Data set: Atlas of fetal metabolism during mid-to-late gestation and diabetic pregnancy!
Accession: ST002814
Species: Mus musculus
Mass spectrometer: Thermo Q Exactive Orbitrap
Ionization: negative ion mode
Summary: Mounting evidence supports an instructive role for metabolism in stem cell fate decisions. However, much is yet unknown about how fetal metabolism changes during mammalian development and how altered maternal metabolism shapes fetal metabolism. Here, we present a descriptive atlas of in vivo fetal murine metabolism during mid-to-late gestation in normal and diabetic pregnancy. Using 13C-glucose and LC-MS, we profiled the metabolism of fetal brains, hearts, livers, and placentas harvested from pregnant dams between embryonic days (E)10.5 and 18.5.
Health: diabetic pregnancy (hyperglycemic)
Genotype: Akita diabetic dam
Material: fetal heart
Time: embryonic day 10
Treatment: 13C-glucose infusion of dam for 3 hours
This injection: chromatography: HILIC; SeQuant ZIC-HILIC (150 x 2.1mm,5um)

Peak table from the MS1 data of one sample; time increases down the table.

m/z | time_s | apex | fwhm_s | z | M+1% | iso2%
335.901 | 27 | 1.0e4 | 27 | - | - | -
166.075 | 30 | 3.0e4 | 41 | - | - | -
184.895 | 33 | 1.8e4 | 20 | - | - | -
182.956 | 37 | 1.1e5 | 24 | 1 | 7 | -
167.052 | 37 | 2.6e4 | 27 | - | - | -
182.980 | 43 | 3.3e4 | 44 | - | - | -
183.030 | 47 | 6.6e4 | 61 | - | - | -
167.052 | 47 | 2.6e4 | 27 | - | - | -
182.983 | 50 | 1.8e4 | 44 | - | - | -
137.985 | 50 | 1.0e4 | 61 | - | - | -
184.953 | 54 | 3.1e4 | 27 | - | - | -
166.047 | 54 | 2.1e4 | 27 | - | - | -
95.012 | 54 | 1.2e4 | 37 | - | - | -
182.896 | 57 | 7.4e4 | 34 | - | - | -
165.997 | 60 | 2.3e4 | 27 | - | - | -
183.028 | 67 | 8.0e4 | 24 | - | - | -
166.110 | 67 | 2.1e4 | 65 | - | - | -
169.085 | 67 | 1.1e4 | 34 | - | - | -
111.007 | 67 | 1.0e4 | 37 | - | - | -
184.989 | 71 | 4.3e4 | 48 | - | - | -
343.063 | 71 | 2.1e4 | 44 | - | - | -
94.992 | 71 | 1.4e4 | 44 | - | - | -
182.898 | 77 | 6.6e4 | 13 | - | - | -
325.247 | 95 | 3.1e5 | 24 | - | - | -
194.154 | 100 | 3.0e5 | 16 | - | - | -
524.277 | 105 | 3.0e5 | 11 | - | - | -
299.186 | 105 | 2.7e5 | 22 | - | - | -
193.086 | 108 | 3.3e5 | 19 | - | - | -
191.128 | 111 | 3.4e5 | 13 | - | - | -
102.055 | 111 | 3.3e5 | 16 | - | - | -
182.008 | 111 | 3.3e5 | 16 | - | - | -
243.123 | 113 | 3.2e5 | 24 | - | - | -
261.134 | 116 | 3.2e5 | 11 | - | - | -
149.059 | 116 | 3.2e5 | 14 | - | - | -
213.076 | 116 | 2.5e5 | 11 | - | - | -
203.128 | 116 | 2.3e5 | 17 | - | - | -
215.092 | 119 | 3.0e5 | 8 | - | - | -
198.113 | 119 | 2.9e5 | 23 | - | - | -
231.123 | 119 | 2.7e5 | 8 | - | - | -
181.991 | 119 | 2.6e5 | 8 | - | - | -
174.022 | 124 | 2.1e5 | 14 | - | - | -
164.034 | 124 | 9.7e4 | 17 | - | - | -
79.956 | 124 | 8.9e4 | 20 | - | - | -
188.092 | 127 | 3.1e5 | 50 | - | - | -
207.123 | 127 | 1.7e5 | 32 | - | - | -
84.008 | 127 | 1.3e5 | 20 | - | - | -
246.134 | 127 | 1.0e5 | 11 | - | - | -
102.037 | 127 | 6.7e4 | 14 | - | - | -
214.987 | 130 | 2.9e5 | 14 | - | - | -
138.018 | 130 | 1.8e5 | 23 | - | - | -
255.124 | 130 | 1.5e5 | 23 | - | - | -
182.990 | 130 | 1.2e5 | 23 | - | - | -
163.014 | 130 | 1.1e5 | 14 | - | - | -
157.049 | 130 | 8.8e4 | 14 | - | - | -
242.006 | 133 | 2.4e5 | 23 | - | - | -
193.017 | 133 | 2.1e5 | 38 | - | - | -
171.113 | 133 | 1.4e5 | 30 | - | - | -
133.005 | 133 | 1.1e5 | 11 | - | - | -
78.957 | 133 | 1.0e5 | 14 | - | - | -
127.039 | 133 | 8.8e4 | 14 | - | - | -
220.064 | 133 | 7.1e4 | 11 | - | - | -
690.412 | 136 | 1.7e5 | 17 | - | - | -
206.139 | 139 | 2.2e5 | 51 | - | - | -
189.029 | 142 | 2.0e5 | 45 | - | - | -
108.020 | 144 | 3.1e5 | 33 | - | - | -
479.336 | 144 | 1.5e5 | 15 | - | - | -
451.305 | 144 | 1.4e5 | 24 | - | - | -
115.002 | 148 | 2.4e5 | 72 | - | - | -
99.007 | 148 | 2.2e5 | 46 | - | - | -
221.102 | 148 | 1.1e5 | 57 | - | - | -
120.020 | 151 | 2.6e5 | 36 | - | - | -
111.007 | 151 | 2.1e5 | 18 | - | - | -
209.045 | 151 | 1.2e5 | 45 | - | - | -
96.008 | 154 | 1.9e5 | 24 | - | - | -
121.100 | 154 | 1.8e5 | 21 | - | - | -
176.045 | 154 | 1.1e5 | 27 | - | - | -
208.064 | 157 | 3.0e5 | 46 | - | - | -
78.041 | 157 | 1.8e5 | 36 | - | - | -
157.049 | 157 | 1.3e5 | 34 | - | - | -
167.056 | 160 | 2.0e5 | 280 | - | - | -
182.988 | 160 | 1.3e5 | 64 | - | - | -
191.091 | 160 | 1.0e5 | 52 | - | - | -
217.107 | 160 | 9.6e4 | 21 | - | - | -
147.065 | 162 | 2.0e5 | 37 | - | - | -
114.067 | 162 | 1.5e5 | 40 | - | - | -
174.112 | 162 | 1.5e5 | 24 | - | - | -
192.990 | 162 | 1.2e5 | 30 | - | - | -
176.038 | 162 | 1.1e5 | 31 | - | - | -
633.316 | 162 | 1.0e5 | 22 | - | - | -
244.118 | 162 | 9.4e4 | 24 | - | - | -
123.901 | 166 | 3.2e5 | 62 | - | - | -
196.866 | 166 | 3.0e5 | 46 | - | - | -
132.866 | 166 | 2.2e5 | 28 | - | - | -
214.832 | 166 | 1.8e5 | 34 | - | - | -
203.868 | 166 | 1.6e5 | 34 | - | - | -
203.833 | 166 | 1.5e5 | 62 | - | - | -
125.898 | 166 | 1.4e5 | 19 | - | - | -
131.033 | 166 | 1.3e5 | 46 | - | - | -
248.581 | 166 | 9.5e4 | 27 | - | - | -
184.097 | 166 | 9.4e4 | 34 | - | - | -
212.834 | 169 | 1.8e5 | 43 | - | - | -
194.012 | 169 | 1.6e5 | 28 | - | - | -
205.866 | 169 | 1.4e5 | 25 | - | - | -
306.076 | 169 | 1.1e5 | 94 | - | - | -
79.956 | 169 | 6.8e4 | 134 | - | - | -
361.045 | 172 | 2.6e5 | 58 | - | - | -
205.831 | 172 | 1.9e5 | 49 | - | - | -
166.013 | 172 | 1.2e5 | 16 | - | - | -
358.064 | 172 | 1.2e5 | 28 | - | - | -
167.047 | 172 | 1.1e5 | 22 | - | - | -
169.024 | 172 | 9.1e4 | 25 | - | - | -
223.797 | 172 | 9.0e4 | 19 | - | - | -
221.800 | 172 | 7.1e4 | 16 | - | - | -
199.060 | 175 | 3.1e5 | 19 | - | - | -
154.062 | 175 | 2.5e5 | 13 | - | - | -
162.030 | 175 | 1.4e5 | 37 | - | - | -
121.053 | 175 | 1.3e5 | 19 | - | - | -
120.917 | 175 | 1.1e5 | 25 | - | - | -
315.134 | 175 | 1.1e5 | 86 | - | - | -
255.087 | 175 | 8.1e4 | 22 | - | - | -
171.065 | 178 | 3.1e5 | 25 | - | - | -
136.014 | 178 | 2.3e5 | 28 | - | - | -
107.933 | 178 | 1.6e5 | 91 | - | - | -
153.031 | 178 | 1.4e5 | 31 | - | - | -
135.944 | 178 | 9.3e4 | 97 | - | - | -
216.829 | 178 | 6.2e4 | 22 | - | - | -
359.030 | 178 | 4.8e4 | 54 | - | - | -
151.015 | 181 | 2.0e5 | 41 | - | - | -
168.049 | 181 | 1.7e5 | 286 | - | - | -
192.033 | 181 | 1.1e5 | 47 | - | - | -
113.059 | 181 | 6.4e4 | 54 | - | - | -
237.133 | 181 | 5.3e4 | 31 | - | - | -
297.097 | 181 | 4.7e4 | 25 | - | - | -
206.012 | 181 | 4.1e4 | 28 | - | - | -
392.965 | 181 | 3.7e4 | 47 | - | - | -
135.986 | 184 | 1.1e5 | 22 | - | - | -
183.029 | 184 | 7.9e4 | 34 | - | - | -
143.034 | 184 | 7.1e4 | 54 | - | - | -
155.107 | 184 | 5.9e4 | 22 | - | - | -
152.034 | 184 | 5.5e4 | 107 | - | - | -
122.966 | 188 | 6.7e4 | 101 | - | - | -
156.065 | 188 | 5.5e4 | 104 | - | - | -
151.039 | 188 | 5.5e4 | 25 | - | - | -
145.013 | 188 | 5.4e4 | 31 | - | - | -
217.119 | 188 | 5.3e4 | 18 | - | - | -
220.146 | 188 | 2.7e4 | 223 | - | - | -
98.023 | 191 | 1.3e5 | 51 | - | - | -
160.097 | 191 | 4.2e4 | 35 | - | - | -
127.075 | 191 | 3.9e4 | 44 | - | - | -
148.923 | 191 | 3.8e4 | 51 | - | - | -
428.091 | 191 | 3.7e4 | 28 | - | - | -
204.066 | 194 | 1.5e5 | 35 | - | - | -
182.936 | 194 | 1.3e5 | 79 | - | - | -
148.096 | 194 | 6.3e4 | 35 | - | - | -
197.045 | 194 | 5.6e4 | 28 | - | - | -
353.102 | 194 | 5.1e4 | 28 | - | - | -
185.008 | 194 | 4.0e4 | 22 | - | - | -
233.102 | 194 | 3.2e4 | 15 | - | - | -
186.149 | 194 | 3.1e4 | 25 | - | - | -
292.140 | 194 | 2.7e4 | 25 | - | - | -
256.155 | 194 | 2.6e4 | 19 | - | - | -
213.011 | 197 | 3.2e5 | 54 | 2 | 22 | -
207.065 | 197 | 1.6e5 | 31 | - | - | -
136.990 | 197 | 1.2e5 | 28 | - | - | -
381.202 | 197 | 5.5e4 | 119 | - | - | -
182.045 | 197 | 4.2e4 | 38 | - | - | -
138.055 | 197 | 4.2e4 | 22 | - | - | -
438.110 | 197 | 3.7e4 | 35 | - | - | -
152.001 | 197 | 3.4e4 | 26 | - | - | -
704.392 | 197 | 3.4e4 | 51 | - | - | -
108.044 | 197 | 3.1e4 | 35 | - | - | -
250.144 | 197 | 2.5e4 | 208 | - | - | -
131.933 | 197 | 2.3e4 | 16 | - | - | -
265.147 | 197 | 2.2e4 | 35 | - | - | -
420.126 | 197 | 2.2e4 | 35 | - | - | -
427.030 | 197 | 2.1e4 | 22 | - | - | -
154.013 | 200 | 2.9e5 | 32 | - | - | -
142.997 | 200 | 2.7e5 | 19 | - | - | -
266.089 | 200 | 1.5e5 | 41 | - | - | -
436.113 | 200 | 1.1e5 | 35 | - | - | -
252.087 | 200 | 5.9e4 | 51 | - | - | -
182.974 | 200 | 4.6e4 | 249 | - | - | -
175.024 | 200 | 3.3e4 | 51 | - | - | -
138.986 | 200 | 2.6e4 | 39 | - | - | -
186.040 | 203 | 3.5e4 | 38 | - | - | -
239.016 | 203 | 3.2e4 | 35 | - | - | -
201.087 | 203 | 2.0e4 | 26 | - | - | -
240.085 | 206 | 1.0e5 | 51 | - | - | -
429.190 | 206 | 4.7e4 | 54 | - | - | -
128.071 | 206 | 4.1e4 | 45 | - | - | -
182.980 | 206 | 3.5e4 | 45 | - | - | -
122.017 | 206 | 3.5e4 | 36 | - | - | -
256.119 | 206 | 3.2e4 | 16 | - | - | -
217.071 | 206 | 2.9e4 | 45 | - | - | -
160.014 | 206 | 2.1e4 | 13 | - | - | -
198.003 | 209 | 2.7e5 | 13 | - | - | -
114.055 | 209 | 2.2e5 | 63 | - | - | -
103.002 | 209 | 1.4e5 | 45 | - | - | -
128.009 | 209 | 9.0e4 | 16 | - | - | -
180.029 | 209 | 6.9e4 | 51 | - | - | -
188.034 | 209 | 5.5e4 | 57 | - | - | -
132.011 | 209 | 5.4e4 | 36 | - | - | -
392.068 | 209 | 5.0e4 | 48 | - | - | -
146.081 | 209 | 2.7e4 | 39 | - | - | -
218.092 | 209 | 2.5e4 | 32 | - | - | -
171.076 | 209 | 1.8e4 | 39 | - | - | -
200.092 | 212 | 1.7e5 | 117 | - | - | -
200.001 | 212 | 1.5e5 | 32 | - | - | -
182.972 | 212 | 1.2e5 | 1376 | - | - | -
259.014 | 212 | 9.9e4 | 60 | - | - | -
90.017 | 212 | 8.5e4 | 36 | - | - | -
121.048 | 212 | 7.5e4 | 29 | - | - | -
163.026 | 212 | 6.6e4 | 45 | - | - | -
276.931 | 212 | 5.9e4 | 54 | - | - | -
114.018 | 212 | 4.9e4 | 48 | - | - | -
315.084 | 212 | 3.5e4 | 76 | - | - | -
220.935 | 212 | 3.1e4 | 51 | - | - | -
163.070 | 212 | 2.9e4 | 41 | - | - | -
182.946 | 212 | 2.9e4 | 29 | - | - | -
86.023 | 212 | 2.7e4 | 36 | - | - | -
231.041 | 212 | 2.6e4 | 32 | - | - | -
218.114 | 212 | 2.4e4 | 19 | - | - | -
257.924 | 212 | 2.3e4 | 29 | - | - | -
121.025 | 216 | 3.2e5 | 26 | - | - | -
198.076 | 216 | 1.8e5 | 60 | - | - | -
187.096 | 216 | 1.6e5 | 57 | - | - | -
133.051 | 216 | 1.2e5 | 57 | - | - | -
462.191 | 216 | 1.0e5 | 82 | - | - | -
198.953 | 216 | 9.3e4 | 76 | - | - | -
437.213 | 216 | 7.8e4 | 48 | - | - | -
258.920 | 216 | 7.5e4 | 67 | - | - | -
322.076 | 216 | 5.3e4 | 54 | - | - | -
298.913 | 216 | 4.2e4 | 51 | - | - | -
245.139 | 216 | 2.9e4 | 138 | - | - | -
152.070 | 216 | 2.7e4 | 122 | - | - | -
182.956 | 219 | 9.8e4 | 66 | - | - | -
250.036 | 219 | 8.8e4 | 113 | - | - | -
153.018 | 219 | 5.4e4 | 26 | - | - | -
327.062 | 219 | 4.6e4 | 48 | - | - | -
405.136 | 219 | 4.2e4 | 32 | - | - | -
109.039 | 219 | 4.1e4 | 57 | - | - | -
479.123 | 219 | 3.4e4 | 54 | - | - | -
368.014 | 219 | 3.1e4 | 16 | - | - | -
197.957 | 219 | 2.6e4 | 51 | - | - | -
125.000 | 222 | 2.6e5 | 44 | - | - | -
221.029 | 222 | 8.4e4 | 48 | - | - | -
404.995 | 222 | 4.3e4 | 35 | - | - | -
269.079 | 222 | 4.3e4 | 63 | - | - | -
216.030 | 222 | 4.2e4 | 41 | - | - | -
169.013 | 222 | 2.4e4 | 23 | - | - | -
136.006 | 222 | 2.4e4 | 32 | - | - | -
344.111 | 222 | 2.1e4 | 29 | - | - | -
164.954 | 222 | 2.1e4 | 36 | - | - | -
100.021 | 222 | 1.9e4 | 26 | - | - | -
326.187 | 222 | 1.9e4 | 19 | - | - | -
157.049 | 225 | 1.7e5 | 23 | - | - | -
117.018 | 225 | 1.4e5 | 82 | - | - | -
165.029 | 225 | 1.0e5 | 45 | - | - | -
330.086 | 225 | 9.3e4 | 22 | - | - | -
107.060 | 225 | 8.4e4 | 63 | - | - | -
256.155 | 225 | 5.4e4 | 19 | - | - | -
112.970 | 225 | 4.9e4 | 19 | - | - | -
400.053 | 225 | 4.5e4 | 54 | - | - | -
201.993 | 225 | 4.4e4 | 38 | - | - | -
284.940 | 225 | 4.1e4 | 16 | - | - | -
336.898 | 225 | 3.4e4 | 48 | - | - | -
99.006 | 225 | 3.0e4 | 81 | - | - | -
214.987 | 225 | 3.0e4 | 32 | - | - | -
233.102 | 225 | 2.4e4 | 16 | - | - | -
155.001 | 225 | 1.8e4 | 16 | - | - | -
164.001 | 229 | 1.0e5 | 32 | - | - | -
281.098 | 229 | 6.3e4 | 57 | - | - | -
208.118 | 229 | 6.1e4 | 44 | - | - | -
257.139 | 229 | 5.1e4 | 94 | - | - | -
170.020 | 229 | 5.0e4 | 34 | - | - | -
182.929 | 229 | 4.8e4 | 57 | - | - | -
197.058 | 229 | 4.6e4 | 47 | - | - | -
182.955 | 232 | 1.1e5 | 94 | - | - | -
103.027 | 232 | 9.3e4 | 16 | - | - | -
103.052 | 232 | 5.3e4 | 41 | - | - | -
385.128 | 232 | 3.8e4 | 22 | - | - | -
103.024 | 232 | 3.3e4 | 31 | - | - | -
186.010 | 232 | 3.1e4 | 44 | - | - | -
123.019 | 232 | 3.1e4 | 38 | - | - | -
182.976 | 232 | 2.5e4 | 35 | - | - | -
373.029 | 232 | 2.3e4 | 22 | - | - | -
175.035 | 232 | 2.0e4 | 22 | - | - | -
175.060 | 235 | 7.6e4 | 85 | - | - | -
357.007 | 235 | 3.3e4 | 13 | - | - | -
179.011 | 238 | 1.9e5 | 38 | - | - | -
121.016 | 238 | 1.5e5 | 13 | - | - | -
120.994 | 238 | 1.0e5 | 22 | - | - | -
94.989 | 238 | 7.1e4 | 41 | - | - | -
235.072 | 238 | 6.9e4 | 22 | - | - | -
93.000 | 238 | 5.1e4 | 32 | - | - | -
402.153 | 238 | 4.9e4 | 25 | - | - | -
167.034 | 238 | 4.7e4 | 38 | - | - | -
253.129 | 238 | 2.8e4 | 35 | - | - | -
236.002 | 238 | 2.0e4 | 28 | - | - | -
184.968 | 238 | 2.0e4 | 29 | - | - | -
190.071 | 241 | 2.2e5 | 47 | - | - | -
103.050 | 241 | 1.2e5 | 31 | - | - | -
182.991 | 241 | 1.2e5 | 122 | - | - | -
202.987 | 241 | 9.7e4 | 41 | - | - | -
183.028 | 241 | 8.5e4 | 19 | - | - | -
103.066 | 241 | 8.2e4 | 12 | - | - | -
184.967 | 241 | 6.3e4 | 51 | - | - | -
103.042 | 241 | 5.9e4 | 38 | - | - | -
216.087 | 241 | 5.7e4 | 60 | - | - | -
224.059 | 241 | 4.5e4 | 54 | - | - | -
491.180 | 241 | 3.9e4 | 63 | - | - | -
197.031 | 241 | 3.7e4 | 37 | - | - | -
126.018 | 241 | 2.7e4 | 47 | - | - | -
305.087 | 241 | 2.7e4 | 31 | - | - | -
338.036 | 241 | 2.5e4 | 22 | - | - | -
203.032 | 241 | 2.3e4 | 12 | - | - | -
168.023 | 241 | 2.3e4 | 28 | - | - | -
298.106 | 245 | 2.2e5 | 54 | 1 | 13 | -
142.050 | 245 | 1.6e5 | 57 | - | - | -
158.081 | 245 | 1.3e5 | 54 | - | - | -
182.938 | 245 | 9.8e4 | 22 | - | - | -
302.064 | 245 | 8.8e4 | 15 | - | - | -
125.899 | 245 | 7.1e4 | 32 | - | - | -
103.042 | 245 | 6.9e4 | 41 | - | - | -
147.044 | 245 | 4.8e4 | 28 | - | - | -
253.086 | 245 | 4.6e4 | 144 | - | - | -
135.106 | 245 | 4.3e4 | 31 | - | - | -
182.933 | 245 | 4.3e4 | 22 | - | - | -
210.080 | 245 | 2.6e4 | 179 | - | - | -
120.065 | 245 | 2.4e4 | 22 | - | - | -
166.060 | 245 | 1.9e4 | 22 | - | - | -
84.950 | 248 | 1.6e5 | 25 | - | - | -
177.076 | 248 | 1.3e5 | 81 | - | - | -
144.029 | 248 | 5.9e4 | 60 | - | - | -
135.070 | 248 | 5.6e4 | 34 | - | - | -
103.011 | 248 | 5.0e4 | 25 | - | - | -
327.023 | 248 | 4.6e4 | 18 | - | - | -
255.123 | 248 | 3.5e4 | 76 | - | - | -
243.061 | 248 | 3.4e4 | 25 | - | - | -
255.064 | 248 | 3.0e4 | 31 | - | - | -
196.073 | 248 | 2.9e4 | 22 | - | - | -
199.071 | 248 | 2.8e4 | 43 | - | - | -
164.048 | 248 | 2.6e4 | 18 | - | - | -
105.045 | 248 | 2.4e4 | 22 | - | - | -
254.103 | 248 | 2.2e4 | 69 | - | - | -
148.060 | 250 | 1.6e5 | 37 | - | - | -
238.043 | 250 | 1.1e5 | 37 | - | - | -
206.046 | 250 | 1.0e5 | 110 | - | - | -
103.027 | 250 | 9.9e4 | 41 | - | - | -
189.003 | 250 | 7.8e4 | 38 | - | - | -
198.015 | 250 | 6.1e4 | 34 | - | - | -
278.129 | 250 | 5.9e4 | 25 | - | - | -
300.145 | 250 | 5.1e4 | 22 | - | - | -
179.055 | 250 | 4.9e4 | 43 | - | - | -
301.119 | 250 | 4.4e4 | 76 | - | - | -
327.101 | 250 | 3.6e4 | 18 | - | - | -
171.042 | 250 | 3.0e4 | 22 | - | - | -
309.136 | 250 | 3.0e4 | 22 | - | - | -
129.999 | 250 | 3.0e4 | 201 | - | - | -
350.108 | 250 | 2.5e4 | 22 | - | - | -
205.036 | 250 | 2.4e4 | 38 | - | - | -
251.104 | 250 | 2.4e4 | 25 | - | - | -
167.010 | 250 | 2.2e4 | 37 | - | - | -
279.125 | 254 | 2.7e5 | 28 | 1 | 15 | -
89.029 | 254 | 1.7e5 | 22 | - | - | -
133.049 | 254 | 1.3e5 | 43 | - | - | -
201.057 | 254 | 1.2e5 | 25 | - | - | -
503.218 | 254 | 1.1e5 | 56 | 1 | 31 | -
300.124 | 254 | 8.9e4 | 54 | 1 | 26 | -
89.009 | 254 | 8.8e4 | 19 | - | - | -
92.043 | 254 | 8.5e4 | 28 | - | - | -
225.097 | 254 | 7.1e4 | 22 | - | - | -
125.899 | 254 | 6.9e4 | 59 | - | - | -
135.060 | 254 | 6.0e4 | 25 | - | - | -
263.094 | 254 | 5.7e4 | 31 | - | - | -
90.029 | 254 | 5.2e4 | 28 | - | - | -
199.027 | 254 | 4.3e4 | 40 | - | - | -
232.028 | 254 | 4.1e4 | 34 | - | - | -
383.099 | 254 | 4.0e4 | 25 | - | - | -
204.984 | 254 | 3.8e4 | 37 | - | - | -
135.069 | 254 | 3.8e4 | 22 | - | - | -
169.024 | 254 | 3.5e4 | 37 | - | - | -
195.032 | 254 | 2.9e4 | 25 | - | - | -
246.961 | 254 | 2.7e4 | 110 | - | - | -
265.147 | 254 | 2.3e4 | 28 | - | - | -
316.020 | 254 | 2.3e4 | 28 | - | - | -
181.026 | 257 | 2.7e5 | 50 | - | - | -
164.034 | 257 | 1.7e5 | 40 | - | - | -
71.012 | 257 | 1.1e5 | 37 | - | - | -
224.022 | 257 | 1.1e5 | 18 | - | - | -
232.087 | 257 | 1.0e5 | 25 | - | - | -
193.050 | 257 | 7.2e4 | 40 | - | - | -
110.023 | 257 | 6.8e4 | 34 | - | - | -
137.026 | 257 | 5.2e4 | 262 | - | - | -
448.175 | 257 | 5.1e4 | 59 | - | - | -
377.141 | 257 | 5.1e4 | 107 | - | - | -
180.033 | 257 | 4.8e4 | 40 | - | - | -
245.077 | 257 | 4.4e4 | 34 | - | - | -
328.045 | 257 | 4.0e4 | 40 | - | - | -
285.080 | 257 | 4.0e4 | 34 | - | - | -
